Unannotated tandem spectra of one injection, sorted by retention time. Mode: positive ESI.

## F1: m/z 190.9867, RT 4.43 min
mz,Intensity
173.079,51
150.085,364
149.079,999
148.106,63
147.100,197
122.090,68
121.084,158

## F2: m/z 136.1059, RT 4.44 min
mz,Intensity
136.106,999
121.082,37
120.076,43
118.073,25
104.963,43
91.054,31
90.949,19
86.955,30
85.963,53
84.959,54
72.937,20

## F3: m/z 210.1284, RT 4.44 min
mz,Intensity
210.128,49
193.101,494
192.095,999
191.090,236
151.091,216
150.085,553
149.079,131
148.106,90

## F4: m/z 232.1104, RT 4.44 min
mz,Intensity
232.111,999
219.026,78
217.952,60
215.085,113
214.078,117
199.942,53
187.028,53
186.084,67
183.912,190
169.018,46
136.932,57
97.012,56
96.006,98
84.960,52

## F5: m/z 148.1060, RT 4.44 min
mz,Intensity
148.106,459
125.002,41
121.083,104
111.023,64
102.970,95
84.960,999

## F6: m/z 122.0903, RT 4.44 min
mz,Intensity
122.091,999
108.959,22
105.033,63
104.962,27
104.071,30
96.901,24
95.078,40
95.049,46
94.073,36
85.962,32
79.053,45
72.937,35
50.028,18

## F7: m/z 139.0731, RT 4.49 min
mz,Intensity
139.074,66
120.981,55
114.089,205
111.024,108
106.963,63
102.970,191
96.079,64
88.953,379
84.960,927
74.096,999

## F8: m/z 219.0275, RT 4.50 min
mz,Intensity
209.069,162
205.010,999
191.059,653
190.995,161
187.029,76
186.995,138
175.000,157
172.950,113
151.028,153
133.017,335
115.006,137
112.991,60
84.960,93
56.965,158

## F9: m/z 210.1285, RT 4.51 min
mz,Intensity
193.101,480
192.095,999
191.089,269
164.123,46
151.091,207
150.085,465
149.079,133
148.106,82

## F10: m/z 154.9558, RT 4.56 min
mz,Intensity
141.013,577
140.941,75
127.035,45
123.003,80
113.019,999
104.963,48
99.003,104
95.008,48
90.903,81
86.954,58
84.960,63

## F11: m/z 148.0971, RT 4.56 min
mz,Intensity
125.003,54
120.981,48
111.023,74
102.970,175
84.960,999

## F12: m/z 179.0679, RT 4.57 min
mz,Intensity
164.948,298
159.013,426
150.968,805
147.965,361
147.019,305
136.953,925
132.956,908
122.974,444
119.018,583
118.942,700
104.963,999
90.948,926
84.960,887
72.937,493

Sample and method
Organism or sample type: Mus musculus
MS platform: Q Exactive HF
Sample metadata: material: pancreatic islets
Study: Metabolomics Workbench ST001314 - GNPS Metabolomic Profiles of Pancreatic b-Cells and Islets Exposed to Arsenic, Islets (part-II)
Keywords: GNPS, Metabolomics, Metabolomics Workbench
